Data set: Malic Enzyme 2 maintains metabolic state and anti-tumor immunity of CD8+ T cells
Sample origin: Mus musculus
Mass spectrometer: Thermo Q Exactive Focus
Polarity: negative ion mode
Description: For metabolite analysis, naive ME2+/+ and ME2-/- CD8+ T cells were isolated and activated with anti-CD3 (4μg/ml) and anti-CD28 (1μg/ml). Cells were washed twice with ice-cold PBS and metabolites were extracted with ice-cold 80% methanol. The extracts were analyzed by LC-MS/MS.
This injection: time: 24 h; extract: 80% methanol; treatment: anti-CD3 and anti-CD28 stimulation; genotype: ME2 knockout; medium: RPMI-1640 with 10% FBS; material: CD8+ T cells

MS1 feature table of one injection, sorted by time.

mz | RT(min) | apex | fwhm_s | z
84.951 | 2.41 | 1.5e5 | 6 | -
309.280 | 2.43 | 1.4e6 | 5 | 1
311.296 | 2.43 | 9.4e5 | 5 | 1
137.025 | 2.43 | 7.3e5 | 6 | -
219.176 | 2.43 | 5.5e5 | 4 | -
407.248 | 2.43 | 1.7e5 | 4 | -
472.300 | 2.43 | 1.4e5 | 7 | -
307.265 | 2.44 | 1.9e6 | 5 | 1
339.234 | 2.44 | 7.8e5 | 5 | -
347.260 | 2.44 | 3.9e5 | 5 | -
295.265 | 2.44 | 3.9e5 | 6 | -
482.177 | 2.44 | 3.1e5 | 6 | -
297.280 | 2.44 | 2.3e5 | 5 | -
443.248 | 2.44 | 2.2e5 | 5 | -
319.265 | 2.44 | 1.4e5 | 5 | -
365.268 | 2.46 | 1.1e6 | 5 | 1
121.030 | 2.46 | 7.4e5 | 14 | -
393.251 | 2.46 | 5.9e5 | 5 | -
323.257 | 2.46 | 5.6e5 | 5 | -
371.067 | 2.46 | 3.0e5 | 5 | -
70.816 | 2.46 | 3.0e5 | 4 | -
379.253 | 2.46 | 2.9e5 | 5 | -
301.218 | 2.46 | 2.3e5 | 4 | -
260.009 | 2.46 | 1.6e5 | 17 | -
233.155 | 2.47 | 1.2e6 | 6 | 1
343.171 | 2.47 | 1.2e6 | 5 | 1
215.052 | 2.47 | 7.8e5 | 27 | 1
767.549 | 2.47 | 6.1e5 | 5 | 1
187.007 | 2.47 | 5.3e5 | 19 | -
250.055 | 2.47 | 4.4e5 | 34 | -
373.046 | 2.47 | 4.4e5 | 5 | -
233.191 | 2.47 | 3.4e5 | 5 | -
247.171 | 2.47 | 2.7e5 | 11 | -
171.012 | 2.47 | 2.0e5 | 4 | -
655.423 | 2.47 | 1.8e5 | 5 | -
368.243 | 2.47 | 1.5e5 | 5 | -
269.249 | 2.49 | 2.2e6 | 5 | 1
396.349 | 2.49 | 2.1e6 | 5 | 1
336.328 | 2.49 | 1.4e6 | 5 | 1
335.187 | 2.49 | 1.2e6 | 6 | -
483.276 | 2.49 | 7.9e5 | 6 | 1
267.233 | 2.49 | 7.0e5 | 5 | -
249.150 | 2.49 | 6.7e5 | 5 | -
596.335 | 2.49 | 6.1e5 | 11 | 1
221.155 | 2.49 | 5.3e5 | 5 | -
519.253 | 2.49 | 5.0e5 | 4 | -
529.282 | 2.49 | 4.4e5 | 8 | 1
194.083 | 2.49 | 4.4e5 | 7 | -
129.092 | 2.49 | 3.8e5 | 5 | -
298.047 | 2.49 | 3.5e5 | 5 | -
299.045 | 2.49 | 3.2e5 | 5 | -
345.187 | 2.49 | 3.1e5 | 6 | -
390.241 | 2.49 | 3.0e5 | 5 | -
967.560 | 2.49 | 2.9e5 | 4 | -
243.174 | 2.49 | 2.5e5 | 6 | -
169.087 | 2.49 | 2.3e5 | 5 | -
120.021 | 2.49 | 2.0e5 | 10 | -
363.253 | 2.49 | 1.9e5 | 4 | -
228.161 | 2.49 | 1.9e5 | 9 | -
340.237 | 2.49 | 1.8e5 | 6 | -
213.964 | 2.49 | 1.7e5 | 10 | -
215.005 | 2.49 | 1.7e5 | 75 | -
197.098 | 2.49 | 1.6e5 | 8 | -
297.048 | 2.50 | 2.2e6 | 5 | -
337.237 | 2.50 | 2.2e6 | 5 | 1
273.128 | 2.50 | 2.0e6 | 9 | 2
739.517 | 2.50 | 1.7e6 | 4 | 1
295.226 | 2.50 | 9.1e5 | 5 | -
313.079 | 2.50 | 8.9e5 | 6 | -
225.150 | 2.50 | 6.1e5 | 5 | -
304.994 | 2.50 | 5.5e5 | 21 | -
187.098 | 2.50 | 4.6e5 | 16 | -
265.158 | 2.50 | 4.2e5 | 15 | -
282.208 | 2.50 | 4.0e5 | 5 | -
172.992 | 2.50 | 3.8e5 | 25 | -
274.126 | 2.50 | 3.3e5 | 6 | -
474.287 | 2.50 | 2.8e5 | 11 | -
226.182 | 2.50 | 2.8e5 | 5 | -
339.216 | 2.50 | 2.5e5 | 5 | -
519.407 | 2.50 | 2.0e5 | 5 | -
259.112 | 2.50 | 1.7e5 | 17 | -
185.155 | 2.50 | 1.6e5 | 16 | -
199.134 | 2.50 | 1.6e5 | 5 | -
237.117 | 2.50 | 1.4e5 | 18 | -
630.487 | 2.52 | 8.3e5 | 4 | -
393.114 | 2.52 | 8.0e5 | 5 | 1
171.103 | 2.52 | 6.7e5 | 5 | -
351.222 | 2.52 | 6.3e5 | 5 | -
277.218 | 2.52 | 6.2e5 | 5 | -
91.022 | 2.52 | 5.7e5 | 7 | -
167.144 | 2.52 | 5.5e5 | 6 | -
301.167 | 2.52 | 5.0e5 | 5 | -
303.103 | 2.52 | 4.5e5 | 4 | -
277.167 | 2.52 | 3.8e5 | 5 | -
533.456 | 2.52 | 3.3e5 | 4 | -
340.211 | 2.52 | 2.5e5 | 15 | -
546.272 | 2.52 | 2.3e5 | 5 | -
127.077 | 2.52 | 2.2e5 | 5 | -
180.034 | 2.52 | 2.1e5 | 11 | -
256.192 | 2.52 | 2.0e5 | 5 | -
90.010 | 2.52 | 1.9e5 | 22 | -
658.518 | 2.52 | 1.8e5 | 7 | -
239.129 | 2.52 | 1.8e5 | 17 | -
96.959 | 2.52 | 1.7e5 | 14 | -
438.245 | 2.52 | 1.5e5 | 5 | -
139.077 | 2.52 | 1.3e5 | 5 | -
434.267 | 2.54 | 2.2e6 | 5 | 1
350.126 | 2.54 | 2.0e6 | 9 | -
417.323 | 2.54 | 6.9e5 | 5 | -
317.829 | 2.54 | 3.8e5 | 4 | -
336.191 | 2.54 | 3.4e5 | 6 | -
443.199 | 2.54 | 2.8e5 | 4 | -
495.301 | 2.54 | 2.7e5 | 12 | -
396.147 | 2.54 | 2.6e5 | 12 | -
214.145 | 2.54 | 2.6e5 | 6 | -
323.221 | 2.54 | 2.1e5 | 5 | -
149.010 | 2.54 | 1.9e5 | 15 | -
283.111 | 2.54 | 1.4e5 | 9 | -
420.251 | 2.54 | 1.3e5 | 4 | -
106.041 | 2.55 | 1.1e6 | 8 | -
212.075 | 2.55 | 1.1e6 | 240 | -
289.088 | 2.55 | 8.1e5 | 6 | -
177.017 | 2.55 | 6.1e5 | 5 | -
231.944 | 2.55 | 6.0e5 | 5 | -
401.900 | 2.55 | 4.1e5 | 4 | -
435.104 | 2.55 | 3.9e5 | 5 | -
299.027 | 2.55 | 3.0e5 | 9 | -
428.339 | 2.55 | 2.4e5 | 10 | -
410.163 | 2.55 | 2.2e5 | 9 | -
640.401 | 2.55 | 2.0e5 | 4 | -
130.041 | 2.55 | 1.9e5 | 7 | -
415.307 | 2.55 | 1.7e5 | 5 | -
389.292 | 2.57 | 9.1e5 | 5 | 1
377.224 | 2.57 | 8.0e5 | 6 | 1
91.030 | 2.57 | 7.6e5 | 26 | -
333.092 | 2.57 | 6.0e5 | 9 | -
520.082 | 2.57 | 2.8e5 | 5 | -
243.054 | 2.57 | 2.6e5 | 4 | -
412.344 | 2.57 | 2.3e5 | 5 | -
281.143 | 2.57 | 1.7e5 | 20 | -
222.982 | 2.57 | 1.7e5 | 6 | -
207.013 | 2.58 | 6.4e5 | 24 | -
255.114 | 2.58 | 4.8e5 | 6 | -
580.341 | 2.58 | 2.3e5 | 10 | -
513.135 | 2.58 | 2.3e5 | 10 | -
121.041 | 2.58 | 2.0e5 | 5 | -
459.203 | 2.60 | 1.4e6 | 5 | 1
413.198 | 2.60 | 1.2e6 | 5 | 1
697.470 | 2.60 | 9.8e5 | 5 | 1
482.296 | 2.60 | 8.3e5 | 5 | 1
145.051 | 2.60 | 6.6e5 | 6 | -
476.194 | 2.60 | 4.2e5 | 6 | -
239.063 | 2.60 | 4.1e5 | 7 | -
283.275 | 2.60 | 3.7e5 | 9 | -
641.407 | 2.60 | 3.5e5 | 4 | 1
256.064 | 2.60 | 2.2e5 | 6 | -
559.293 | 2.60 | 2.2e5 | 12 | -
291.197 | 2.60 | 2.1e5 | 16 | -
118.305 | 2.60 | 2.0e5 | 5 | -
495.201 | 2.60 | 2.0e5 | 21 | -
215.838 | 2.60 | 2.0e5 | 17 | -
474.234 | 2.60 | 2.0e5 | 7 | -
291.125 | 2.60 | 1.9e5 | 6 | -
655.423 | 2.60 | 1.8e5 | 9 | -
86.025 | 2.60 | 1.6e5 | 12 | -
191.072 | 2.60 | 1.6e5 | 14 | -
156.964 | 2.61 | 1.8e6 | 12 | -
827.403 | 2.61 | 1.6e6 | 5 | 1
449.174 | 2.61 | 8.7e5 | 5 | -
265.152 | 2.61 | 7.1e5 | 7 | -
85.030 | 2.61 | 6.4e5 | 22 | -
119.947 | 2.61 | 4.7e5 | 33 | -
133.066 | 2.61 | 4.1e5 | 6 | -
97.030 | 2.61 | 3.6e5 | 6 | -
429.081 | 2.61 | 3.2e5 | 6 | -
283.255 | 2.61 | 3.1e5 | 12 | -
219.103 | 2.61 | 2.9e5 | 5 | -
515.212 | 2.61 | 2.6e5 | 6 | -
887.425 | 2.61 | 2.4e5 | 4 | -
225.186 | 2.61 | 2.1e5 | 17 | -
121.944 | 2.61 | 2.1e5 | 13 | -
564.346 | 2.61 | 1.6e5 | 9 | -
148.907 | 2.61 | 1.6e5 | 19 | -
453.190 | 2.61 | 1.4e5 | 4 | -
197.061 | 2.63 | 1.6e6 | 5 | -
213.186 | 2.63 | 5.0e5 | 15 | -
277.018 | 2.63 | 2.8e5 | 5 | -
431.357 | 2.63 | 2.5e5 | 5 | -
497.181 | 2.63 | 2.1e5 | 11 | -
498.175 | 2.63 | 1.5e5 | 17 | -
255.241 | 2.64 | 1.0e6 | 7 | -
175.116 | 2.64 | 7.3e5 | 5 | -
138.020 | 2.64 | 5.9e5 | 78 | -
235.138 | 2.64 | 3.7e5 | 5 | -
224.804 | 2.64 | 2.2e5 | 16 | -
474.168 | 2.64 | 2.2e5 | 16 | -
301.218 | 2.64 | 2.0e5 | 20 | -
225.056 | 2.64 | 1.8e5 | 5 | -
249.187 | 2.64 | 1.4e5 | 5 | -
899.488 | 2.64 | 1.3e5 | 9 | -
293.176 | 2.66 | 8.9e5 | 11 | -
739.517 | 2.66 | 7.8e5 | 5 | -
236.106 | 2.66 | 3.3e5 | 8 | -
107.025 | 2.66 | 2.4e5 | 30 | -
223.021 | 2.66 | 1.8e5 | 5 | -
157.087 | 2.66 | 1.7e5 | 18 | -
151.040 | 2.67 | 2.9e5 | 6 | -
153.992 | 2.67 | 1.9e5 | 69 | -
101.981 | 2.67 | 1.9e5 | 20 | -
293.213 | 2.67 | 1.7e5 | 12 | -
235.171 | 2.67 | 1.6e5 | 15 | -
543.244 | 2.67 | 1.5e5 | 12 | -
226.182 | 2.69 | 7.4e5 | 24 | -
362.173 | 2.69 | 6.8e5 | 5 | -
165.041 | 2.69 | 6.6e5 | 5 | -
225.032 | 2.69 | 5.5e5 | 15 | -
99.926 | 2.69 | 2.6e5 | 45 | -
312.255 | 2.69 | 2.3e5 | 6 | -
281.922 | 2.69 | 2.1e5 | 15 | -
252.931 | 2.69 | 1.8e5 | 8 | -
255.250 | 2.69 | 1.7e5 | 6 | -
266.213 | 2.69 | 1.7e5 | 8 | -
336.190 | 2.69 | 1.7e5 | 11 | -
309.205 | 2.69 | 1.7e5 | 11 | -
546.272 | 2.69 | 1.5e5 | 10 | -
242.185 | 2.69 | 1.4e5 | 9 | -
139.077 | 2.69 | 1.4e5 | 9 | -
317.082 | 2.70 | 7.3e5 | 5 | 1
91.022 | 2.70 | 4.8e5 | 4 | -
223.035 | 2.70 | 3.3e5 | 13 | -
243.054 | 2.70 | 2.6e5 | 5 | -
390.241 | 2.70 | 2.4e5 | 11 | -
487.198 | 2.70 | 2.0e5 | 5 | -
80.965 | 2.70 | 1.9e5 | 32 | -
486.877 | 2.70 | 1.8e5 | 15 | -
501.218 | 2.70 | 1.6e5 | 10 | -
437.241 | 2.72 | 7.0e5 | 13 | 1
221.082 | 2.72 | 6.8e5 | 11 | 1
283.269 | 2.72 | 5.7e5 | 6 | -
437.104 | 2.72 | 2.6e5 | 6 | -
179.038 | 2.72 | 2.5e5 | 11 | -
146.025 | 2.72 | 1.7e5 | 12 | -
162.940 | 2.72 | 1.6e5 | 19 | -
440.220 | 2.72 | 1.5e5 | 12 | -
957.502 | 2.72 | 1.4e5 | 10 | -
269.213 | 2.73 | 9.6e5 | 9 | 1
299.260 | 2.73 | 7.3e5 | 10 | 1
897.481 | 2.73 | 6.0e5 | 15 | 1
141.924 | 2.73 | 5.6e5 | 51 | -
185.155 | 2.73 | 5.0e5 | 8 | -
115.040 | 2.73 | 4.5e5 | 57 | -
218.048 | 2.73 | 4.3e5 | 7 | -
295.228 | 2.73 | 3.6e5 | 11 | 1
144.046 | 2.73 | 3.1e5 | 26 | -
435.360 | 2.73 | 2.3e5 | 6 | -
451.172 | 2.73 | 2.1e5 | 9 | -
189.092 | 2.73 | 2.0e5 | 22 | -
495.381 | 2.73 | 1.9e5 | 7 | -
93.035 | 2.73 | 1.6e5 | 31 | -
827.403 | 2.75 | 9.0e5 | 11 | 1
473.197 | 2.75 | 4.2e5 | 12 | -
284.224 | 2.75 | 2.8e5 | 5 | -
473.248 | 2.75 | 2.1e5 | 8 | -
100.934 | 2.75 | 1.7e5 | 15 | -
110.976 | 2.75 | 1.5e5 | 15 | -
225.008 | 2.75 | 1.4e5 | 20 | -
297.244 | 2.76 | 8.7e5 | 16 | 1
239.066 | 2.76 | 2.3e5 | 14 | -
314.026 | 2.76 | 1.9e5 | 21 | -
255.244 | 2.78 | 5.6e5 | 16 | -
473.242 | 2.78 | 5.5e5 | 12 | -
223.036 | 2.78 | 3.8e5 | 15 | -
239.068 | 2.78 | 3.0e5 | 15 | -
241.181 | 2.78 | 2.2e5 | 7 | -
177.092 | 2.78 | 2.2e5 | 18 | -
118.305 | 2.78 | 1.6e5 | 5 | -
115.921 | 2.78 | 1.4e5 | 15 | -
171.139 | 2.79 | 2.1e6 | 9 | 1
213.056 | 2.79 | 1.7e6 | 5 | 1
112.986 | 2.79 | 1.3e6 | 24 | -
375.032 | 2.79 | 8.0e5 | 11 | 1
226.025 | 2.79 | 5.5e5 | 13 | -
162.983 | 2.79 | 3.1e5 | 37 | -
365.119 | 2.79 | 2.0e5 | 10 | -
311.223 | 2.79 | 1.8e5 | 14 | -
84.951 | 2.79 | 1.6e5 | 21 | -
227.108 | 2.79 | 1.4e5 | 13 | -
438.028 | 2.81 | 9.9e5 | 12 | 1
433.333 | 2.81 | 3.3e5 | 5 | -
523.005 | 2.81 | 2.1e5 | 10 | -
149.010 | 2.81 | 2.1e5 | 13 | -
453.190 | 2.81 | 1.6e5 | 11 | -
450.178 | 2.81 | 1.5e5 | 11 | -
256.192 | 2.82 | 5.1e5 | 4 | -
253.145 | 2.84 | 3.6e5 | 12 | -
559.306 | 2.84 | 1.4e5 | 5 | -
271.228 | 2.85 | 7.8e5 | 7 | 1
209.155 | 2.85 | 3.3e5 | 8 | -
227.166 | 2.85 | 1.9e5 | 12 | -
333.078 | 2.87 | 7.5e5 | 5 | 1
165.895 | 2.87 | 3.4e5 | 6 | -
279.922 | 2.87 | 2.5e5 | 7 | -
146.961 | 2.87 | 1.7e5 | 5 | -
290.198 | 2.87 | 1.6e5 | 15 | -
169.066 | 2.87 | 1.5e5 | 13 | -
531.274 | 2.87 | 1.5e5 | 4 | -
134.895 | 2.87 | 1.5e5 | 26 | -
421.214 | 2.87 | 1.4e5 | 4 | -
80.917 | 2.88 | 1.1e6 | 8 | -
95.025 | 2.88 | 2.7e5 | 40 | -
163.897 | 2.88 | 2.4e5 | 6 | -
669.460 | 2.88 | 2.3e5 | 5 | -
177.056 | 2.88 | 1.6e5 | 14 | -
302.234 | 2.88 | 1.4e5 | 9 | -
185.046 | 2.90 | 2.8e5 | 3 | -
193.049 | 2.90 | 2.6e5 | 4 | -
71.991 | 2.90 | 2.2e5 | 5 | -
357.102 | 2.90 | 1.8e5 | 4 | -
174.056 | 2.90 | 1.5e5 | 5 | -
415.096 | 2.91 | 1.6e6 | 5 | 1
396.088 | 2.91 | 1.4e6 | 5 | 1
83.025 | 2.91 | 1.1e6 | 5 | -
355.074 | 2.91 | 1.1e6 | 5 | 1
78.919 | 2.91 | 8.8e5 | 9 | -
667.192 | 2.91 | 7.6e5 | 4 | 1
171.060 | 2.91 | 6.6e5 | 5 | -
503.048 | 2.91 | 5.9e5 | 5 | -
109.041 | 2.91 | 5.2e5 | 8 | -
158.061 | 2.91 | 5.2e5 | 11 | -
221.119 | 2.91 | 4.6e5 | 5 | -
353.198 | 2.91 | 4.5e5 | 7 | -
689.173 | 2.91 | 3.8e5 | 4 | -
417.075 | 2.91 | 3.7e5 | 5 | -
588.026 | 2.91 | 3.0e5 | 5 | -
273.035 | 2.91 | 3.0e5 | 5 | -
82.030 | 2.91 | 2.6e5 | 11 | -
415.017 | 2.91 | 2.4e5 | 4 | -
391.051 | 2.91 | 2.2e5 | 5 | -
434.044 | 2.91 | 2.1e5 | 4 | -
440.052 | 2.91 | 2.0e5 | 4 | -
130.041 | 2.91 | 1.8e5 | 7 | -
413.019 | 2.91 | 1.8e5 | 4 | -
489.214 | 2.91 | 1.7e5 | 14 | -
163.077 | 2.93 | 1.7e6 | 5 | 1
92.026 | 2.93 | 3.4e5 | 9 | -
213.150 | 2.93 | 3.0e5 | 7 | -
243.197 | 2.93 | 2.7e5 | 5 | -
119.087 | 2.93 | 2.5e5 | 5 | -
117.035 | 2.93 | 2.4e5 | 5 | -
187.062 | 2.93 | 1.8e5 | 10 | -
673.004 | 2.93 | 1.4e5 | 4 | -
141.924 | 2.95 | 5.5e5 | 10 | -
149.061 | 2.95 | 3.8e5 | 5 | -
336.038 | 2.95 | 2.5e5 | 4 | -
255.114 | 2.96 | 1.8e6 | 4 | 1
315.255 | 2.96 | 5.9e5 | 5 | -
135.045 | 2.96 | 3.8e5 | 22 | -
313.239 | 2.96 | 3.5e5 | 6 | -
199.134 | 2.96 | 3.2e5 | 6 | -
214.145 | 2.96 | 2.6e5 | 10 | -
77.007 | 2.96 | 1.5e5 | 15 | -
229.135 | 2.98 | 2.0e6 | 5 | -
121.030 | 2.98 | 1.8e6 | 13 | 1
738.510 | 2.98 | 1.4e6 | 5 | 1
764.525 | 2.98 | 1.3e6 | 5 | 1
129.092 | 2.98 | 1.2e6 | 4 | -
746.515 | 2.98 | 9.6e5 | 5 | 1
722.515 | 2.98 | 9.3e5 | 5 | 1
788.525 | 2.98 | 7.3e5 | 4 | 1
233.094 | 2.98 | 5.7e5 | 4 | -
748.531 | 2.98 | 4.5e5 | 5 | -
285.208 | 2.98 | 4.5e5 | 4 | -
185.119 | 2.98 | 4.4e5 | 5 | -
176.072 | 2.98 | 4.0e5 | 4 | -
351.103 | 2.98 | 3.5e5 | 6 | -
187.134 | 2.98 | 2.8e5 | 5 | -
201.114 | 2.98 | 2.4e5 | 5 | -
750.547 | 2.98 | 2.4e5 | 4 | -
286.203 | 2.98 | 2.3e5 | 14 | -
241.145 | 2.98 | 2.1e5 | 5 | -
215.166 | 2.98 | 2.1e5 | 5 | -
113.024 | 2.98 | 1.9e5 | 5 | -
131.072 | 2.98 | 1.9e5 | 5 | -
145.087 | 2.98 | 1.7e5 | 7 | -
169.087 | 2.98 | 1.5e5 | 23 | -
867.559 | 2.98 | 1.5e5 | 5 | -
327.218 | 2.98 | 1.5e5 | 6 | -
197.155 | 2.98 | 1.4e5 | 4 | -
171.103 | 2.99 | 1.8e6 | 5 | 1
391.286 | 2.99 | 1.7e6 | 5 | 1
838.562 | 2.99 | 1.6e6 | 5 | 1
892.609 | 2.99 | 1.6e6 | 5 | 1
270.208 | 2.99 | 1.5e6 | 4 | 1
115.077 | 2.99 | 1.4e6 | 5 | -
766.541 | 2.99 | 1.4e6 | 5 | 1
818.594 | 2.99 | 1.3e6 | 7 | 1
916.609 | 2.99 | 1.3e6 | 5 | 1
890.594 | 2.99 | 1.3e6 | 5 | 1
762.510 | 2.99 | 1.2e6 | 5 | 1
213.026 | 2.99 | 9.4e5 | 5 | -
